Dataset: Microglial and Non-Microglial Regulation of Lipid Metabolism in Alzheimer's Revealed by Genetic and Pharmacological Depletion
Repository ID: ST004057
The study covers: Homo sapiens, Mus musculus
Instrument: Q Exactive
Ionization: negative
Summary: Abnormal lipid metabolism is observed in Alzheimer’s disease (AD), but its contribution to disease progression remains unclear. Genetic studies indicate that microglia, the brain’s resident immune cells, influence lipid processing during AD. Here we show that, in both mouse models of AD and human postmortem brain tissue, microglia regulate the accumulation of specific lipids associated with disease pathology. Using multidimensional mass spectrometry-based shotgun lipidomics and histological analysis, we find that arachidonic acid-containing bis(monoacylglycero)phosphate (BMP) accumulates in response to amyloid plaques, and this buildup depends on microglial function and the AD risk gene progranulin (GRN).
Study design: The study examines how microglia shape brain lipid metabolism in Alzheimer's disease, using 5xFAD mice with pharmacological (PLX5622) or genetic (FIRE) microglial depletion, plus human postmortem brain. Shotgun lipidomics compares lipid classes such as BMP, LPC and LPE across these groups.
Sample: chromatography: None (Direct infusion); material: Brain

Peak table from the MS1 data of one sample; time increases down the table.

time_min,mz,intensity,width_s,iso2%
2.10,533.234,5.4e4,5,-
2.10,858.924,5.2e4,2,-
2.10,716.593,4.9e4,3,-
2.10,718.609,4.8e4,8,-
2.10,616.504,3.7e4,3,-
2.11,758.566,5.6e4,7,-
2.15,875.924,5.4e4,8,-
2.15,760.483,5.4e4,21,-
2.15,893.617,4.7e4,7,-
2.15,702.614,4.4e4,8,-
2.16,834.575,5.2e4,8,-
2.16,701.601,5.0e4,8,-
2.16,853.842,4.9e4,6,-
2.16,786.927,4.7e4,2,-
2.16,809.562,4.7e4,6,-
2.16,870.618,4.6e4,3,-
2.16,625.941,4.3e4,4,-
2.19,908.920,4.9e4,5,-
2.19,783.529,4.7e4,4,-
2.20,781.511,5.3e4,4,-
2.20,904.594,4.6e4,5,-
2.20,756.660,4.0e4,6,-
2.22,858.923,5.9e4,8,-
2.22,845.606,5.7e4,5,-
2.22,858.654,5.6e4,19,-
2.23,780.408,5.9e4,26,-
2.23,754.549,5.6e4,11,-
2.24,846.574,5.6e4,4,-
2.24,579.445,5.4e4,15,-
2.24,823.540,5.2e4,8,-
2.24,837.472,4.7e4,4,-
2.24,800.562,4.4e4,4,-
2.24,843.589,4.3e4,4,-
2.26,772.581,5.2e4,6,-
2.26,876.482,5.1e4,12,-
2.26,702.614,4.9e4,4,-
2.26,877.528,3.9e4,6,-
2.29,851.493,5.5e4,4,-
2.29,879.497,5.2e4,9,-
2.30,781.511,5.3e4,5,-
2.30,808.927,5.1e4,4,-
2.31,847.502,5.4e4,8,-
2.31,845.542,5.2e4,6,-
2.33,702.541,5.5e4,8,-
2.33,778.534,5.1e4,5,-
2.33,504.954,5.0e4,9,-
2.33,886.441,4.7e4,6,-
2.33,800.562,4.5e4,4,-
2.34,770.566,6.0e4,10,-
2.34,785.486,5.1e4,4,-
2.34,661.543,4.2e4,7,-
2.36,751.425,5.5e4,9,-
2.39,655.504,5.9e4,7,-
2.39,759.936,5.5e4,14,-
2.39,898.505,5.5e4,4,-
2.39,651.473,4.9e4,5,-
2.39,716.592,4.5e4,5,-
2.40,898.485,4.5e4,9,-
2.41,895.577,5.8e4,16,-
2.41,893.617,5.8e4,10,-
2.41,788.939,5.4e4,9,-
2.41,577.260,5.4e4,14,-
2.42,715.564,5.6e4,5,-
2.42,955.927,5.5e4,5,-
2.42,870.617,5.4e4,5,-
2.42,851.492,4.4e4,4,-
2.42,906.593,5.0e4,6,-
2.44,760.483,6.0e4,15,-
2.44,689.482,5.5e4,16,-
2.44,747.432,5.2e4,6,-
2.46,504.954,5.3e4,5,-
2.47,655.504,5.9e4,13,-
2.47,681.500,5.5e4,4,-
2.47,579.445,5.3e4,8,-
2.47,936.916,5.2e4,10,-
2.47,809.562,4.4e4,5,-
2.47,806.499,4.3e4,4,-
2.47,851.609,4.3e4,5,-
2.48,872.634,5.9e4,15,-
2.48,866.500,5.4e4,5,-
2.48,856.497,4.7e4,15,-
2.49,746.408,4.5e4,3,-
2.49,851.493,5.8e4,7,-
2.52,818.579,5.9e4,15,-
2.52,752.941,4.9e4,6,-
2.53,780.408,5.8e4,15,-
2.53,685.587,5.7e4,6,-
2.53,768.455,5.5e4,9,-
2.53,808.927,5.3e4,4,-
2.53,680.571,5.3e4,6,-
2.53,874.649,4.5e4,2,-
2.54,955.926,5.6e4,4,-
2.54,579.445,4.7e4,5,-
2.55,760.581,5.8e4,4,-
2.55,845.606,5.6e4,6,-
2.55,847.502,4.9e4,6,-
2.55,876.482,4.9e4,11,-
2.55,545.318,4.8e4,13,-
2.56,793.555,5.9e4,5,-
2.56,574.457,4.9e4,12,-
2.56,898.484,5.2e4,8,-
2.60,870.618,5.0e4,4,-
2.61,851.609,4.7e4,3,-
2.61,874.649,4.5e4,4,-
2.61,577.260,4.3e4,4,-
2.62,785.486,5.2e4,5,-
2.62,772.581,5.1e4,3,-
2.62,759.469,4.8e4,17,-
2.62,604.513,4.1e4,4,-
2.63,807.675,4.6e4,4,-
2.63,873.593,4.2e4,4,-
2.66,925.921,5.3e4,3,-
2.67,809.588,6.0e4,2,-
2.67,877.668,4.9e4,4,-
2.67,904.513,4.8e4,8,-
2.68,770.566,5.8e4,4,-
2.69,872.516,5.7e4,24,-
2.70,806.497,5.9e4,7,-
2.70,783.569,5.6e4,7,-
2.70,820.539,5.2e4,5,-
2.70,641.525,4.9e4,4,-
2.70,879.497,5.6e4,14,-
2.70,849.593,5.4e4,3,-
2.71,855.520,5.8e4,26,-
2.72,918.926,5.2e4,4,-
2.72,685.587,5.2e4,3,-
2.73,746.408,5.2e4,7,-
2.75,898.485,5.8e4,12,-
2.75,776.477,5.3e4,5,-
2.75,760.483,5.1e4,12,-
2.75,802.494,4.6e4,4,-
2.76,655.504,5.8e4,3,-
2.76,809.587,5.1e4,5,-
2.76,628.380,4.7e4,4,-
2.77,810.596,5.8e4,6,-
2.80,752.942,5.7e4,16,-
2.80,834.575,5.7e4,8,-
2.81,652.949,6.0e4,19,-
2.81,758.931,5.9e4,6,-
2.81,872.516,5.3e4,3,-
2.82,853.842,5.8e4,17,-
2.82,845.542,5.7e4,7,-
2.82,874.649,5.5e4,7,-
2.82,501.279,4.7e4,5,-
2.82,833.502,4.3e4,5,-
2.83,643.444,5.5e4,5,-
2.83,568.264,5.2e4,3,-
2.83,510.377,4.8e4,6,-
2.84,876.482,4.9e4,5,-
2.84,821.932,4.5e4,4,-
2.84,591.400,4.3e4,4,-
2.85,744.624,5.7e4,7,-
2.85,903.520,4.7e4,6,-
2.90,832.498,5.9e4,8,-
2.90,760.483,5.0e4,3,-
2.90,852.934,5.6e4,12,-
2.90,916.506,5.3e4,3,-
2.92,851.609,5.7e4,4,-
2.93,886.441,5.8e4,5,-
2.93,872.516,5.2e4,5,-
2.93,856.514,4.8e4,5,-
2.94,758.931,5.7e4,3,-
2.95,856.496,6.0e4,4,-
2.95,702.541,5.5e4,7,-
2.95,759.470,5.0e4,4,-
2.95,890.680,4.8e4,6,-
2.95,776.477,4.2e4,3,-
2.96,910.934,5.4e4,6,-
2.96,877.669,5.3e4,4,-
2.96,638.949,4.7e4,5,-
2.97,577.260,5.3e4,9,-
2.97,728.629,5.1e4,7,-
2.97,820.539,5.1e4,9,-
2.97,848.562,5.1e4,2,-
2.98,851.493,6.0e4,31,-
2.98,845.542,4.6e4,6,-
2.99,655.504,5.3e4,6,-
3.00,730.562,5.7e4,5,-
3.01,783.528,6.0e4,8,-
3.01,778.534,4.4e4,3,-
3.04,758.931,6.0e4,3,-
3.04,809.588,5.4e4,8,-
3.04,852.934,5.5e4,4,-
3.05,851.609,6.0e4,3,-
3.05,923.608,5.5e4,12,-
3.07,538.956,5.7e4,20,-
3.07,893.617,5.6e4,4,-
3.11,747.432,5.7e4,16,-
3.13,786.927,5.9e4,8,-
3.16,654.556,4.8e4,5,-
3.17,879.497,5.9e4,6,-
3.17,778.533,5.9e4,3,-
3.17,746.557,4.7e4,3,-
3.19,528.447,5.2e4,4,-
3.23,785.485,5.5e4,4,-
3.24,820.602,6.0e4,4,-
3.24,893.617,5.9e4,9,-
3.25,847.502,5.1e4,4,-
3.29,783.529,5.4e4,13,-
3.31,722.831,5.6e4,5,-
3.31,758.566,5.8e4,10,-
3.31,770.566,5.7e4,4,-
3.31,801.481,5.7e4,2,-
3.35,849.593,5.0e4,5,-
3.35,818.933,4.8e4,7,-
3.36,870.617,5.5e4,7,-
3.36,746.408,4.7e4,3,-
3.37,760.582,6.0e4,6,-
3.39,569.439,4.8e4,4,-
3.40,946.577,5.2e4,4,-
3.43,988.925,5.3e4,5,-
3.44,579.444,4.9e4,3,-
3.45,823.539,4.9e4,4,-
3.46,785.486,5.9e4,17,-
3.46,768.455,5.5e4,4,-
3.46,895.577,5.5e4,9,-
3.47,632.445,4.8e4,7,-
3.48,891.923,5.3e4,4,-
3.49,776.495,5.0e4,6,-
3.50,693.441,6.0e4,6,-
3.51,721.939,5.4e4,3,-
3.52,821.466,4.8e4,4,-
3.52,700.597,5.9e4,4,-
3.53,593.447,5.5e4,4,-
3.54,858.654,5.8e4,3,-
3.54,545.318,5.5e4,7,-
3.55,820.539,5.3e4,4,-
3.57,689.482,5.9e4,6,-
3.58,916.506,5.4e4,7,-
3.59,685.587,5.8e4,3,-
3.60,531.302,5.8e4,7,-
3.63,836.923,5.1e4,7,-
3.64,855.520,5.8e4,5,-
3.65,830.624,5.2e4,8,-
3.66,859.929,5.1e4,4,-
3.67,732.551,6.0e4,12,-
3.70,760.582,5.3e4,8,-
3.71,655.948,5.6e4,5,-
3.71,768.455,5.5e4,4,-
3.72,800.562,5.7e4,9,-
3.73,821.465,5.6e4,7,-
3.73,991.913,5.3e4,4,-
3.75,810.596,4.8e4,4,-
3.76,785.486,5.8e4,5,-
3.76,641.945,5.2e4,4,-
3.78,821.933,5.0e4,3,-
3.80,658.946,5.5e4,5,-
3.80,545.318,5.4e4,6,-
3.80,700.597,5.3e4,6,-
3.82,569.440,5.5e4,4,-
3.82,874.650,5.2e4,4,-
3.82,991.914,5.2e4,3,-
3.87,668.960,5.7e4,4,-
3.87,568.265,5.7e4,5,-
3.88,632.445,5.8e4,8,-
3.88,655.948,5.1e4,5,-
3.88,754.512,5.1e4,9,-
3.89,751.426,5.0e4,3,-
3.91,655.504,5.8e4,4,-
3.93,866.500,5.1e4,2,-
